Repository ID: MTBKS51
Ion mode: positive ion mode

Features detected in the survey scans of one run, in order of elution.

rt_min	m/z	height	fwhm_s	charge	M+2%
0.61	143.960	4.5e1	7	-	-
0.68	112.112	7.0e1	4	-	-
0.69	129.138	8.5e1	4	-	-
0.70	255.939	5.1e1	3	-	-
0.71	123.042	8.5e1	4	-	-
0.71	129.027	6.6e1	3	-	-
0.71	626.841	6.0e1	3	-	-
0.72	110.264	1.5e2	3	-	-
0.72	542.860	1.4e2	3	-	-
0.72	442.863	1.4e2	4	-	-
0.72	411.912	1.3e2	3	-	-
0.72	110.312	1.3e2	3	-	-
0.72	263.930	1.2e2	4	-	-
0.72	670.811	1.2e2	4	-	-
0.72	400.899	1.2e2	3	-	-
0.72	541.862	1.1e2	4	-	-
0.72	525.886	1.1e2	3	-	-
0.72	270.942	1.1e2	4	-	-
0.72	386.912	1.0e2	3	-	-
0.72	100.024	9.7e1	4	-	-
0.72	296.938	9.1e1	3	-	-
0.72	557.845	8.1e1	3	-	-
0.72	610.864	7.9e1	2	-	-
0.72	527.885	7.9e1	3	-	-
0.72	267.925	7.5e1	3	-	-
0.72	611.863	7.4e1	3	-	-
0.72	149.954	7.3e1	4	-	-
0.72	105.003	7.3e1	4	-	-
0.72	224.904	7.2e1	3	-	-
0.72	680.802	6.9e1	2	-	-
0.72	284.921	6.8e1	3	-	-
0.72	328.891	6.8e1	3	-	-
0.72	496.894	6.7e1	4	-	-
0.72	543.852	6.6e1	3	-	-
0.72	681.798	6.6e1	2	-	-
0.72	686.789	6.0e1	4	1	44
0.72	768.804	5.8e1	3	-	-
0.72	151.951	5.5e1	3	-	-
0.72	544.849	5.3e1	3	-	-
0.72	756.813	5.2e1	3	-	-
0.72	529.862	4.8e1	3	-	-
0.72	451.885	4.8e1	3	-	-
0.72	769.803	4.7e1	3	-	-
0.72	130.018	4.6e1	4	-	-
0.72	152.037	4.5e1	3	-	-
0.72	696.796	4.5e1	3	-	-
0.72	513.867	4.5e1	4	-	-
0.72	572.814	4.3e1	3	-	-
0.73	183.964	1.5e2	3	-	-
0.73	556.842	1.3e2	4	-	-
0.73	214.913	1.1e2	4	-	-
0.73	269.942	1.1e2	3	-	-
0.73	558.839	8.8e1	3	-	-
0.73	314.917	8.7e1	3	-	-
0.73	612.865	8.6e1	3	-	-
0.73	498.892	5.7e1	3	-	-
0.73	900.759	5.4e1	3	-	-
0.73	497.890	5.3e1	3	-	-
0.73	444.859	5.2e1	3	-	-
0.73	240.911	5.0e1	4	-	-
0.73	614.854	4.9e1	4	-	-
0.73	116.989	4.8e1	3	-	-
0.73	772.804	4.7e1	3	-	-
0.74	239.965	9.9e1	3	-	-
0.78	374.800	1.5e2	2	-	-
0.79	231.986	1.0e2	3	-	-
0.83	158.094	1.1e2	3	-	-
0.84	313.796	1.2e2	3	-	-
0.84	348.995	6.7e1	4	-	-
0.84	167.021	6.6e1	3	-	-
0.85	187.030	6.9e1	3	-	-
0.85	105.111	1.4e2	4	-	-
0.85	104.402	8.0e1	2	-	-
0.85	215.064	4.2e1	3	-	-
0.86	102.054	1.2e2	4	-	-
0.86	221.023	6.6e1	3	-	-
0.87	379.054	7.2e1	3	-	-
0.87	642.948	5.4e1	4	-	-
0.87	203.051	4.8e1	3	-	-
0.88	298.988	5.2e1	4	-	-
0.88	472.865	4.5e1	3	-	-
0.89	301.037	1.3e2	3	-	-
0.91	1201.173	1.2e2	3	-	-
0.91	235.090	7.1e1	3	-	-
0.91	204.082	5.7e1	5	-	-
0.91	652.200	1.6e2	4	-	-
0.91	476.146	1.3e2	3	-	-
0.91	365.089	1.1e2	4	-	-
0.91	545.117	8.0e1	3	-	-
0.91	462.165	7.3e1	4	-	-
0.92	343.114	1.6e2	2	-	-
0.92	534.137	1.5e2	3	-	-
0.92	163.058	1.5e2	4	-	-
0.92	1462.245	1.1e2	3	-	-
0.92	197.046	1.1e2	2	-	-
0.92	1025.114	9.9e1	3	-	-
0.92	794.955	9.8e1	4	-	-
0.92	133.060	9.5e1	7	-	-
0.92	106.050	8.6e1	7	-	-
0.92	507.084	7.5e1	2	-	-
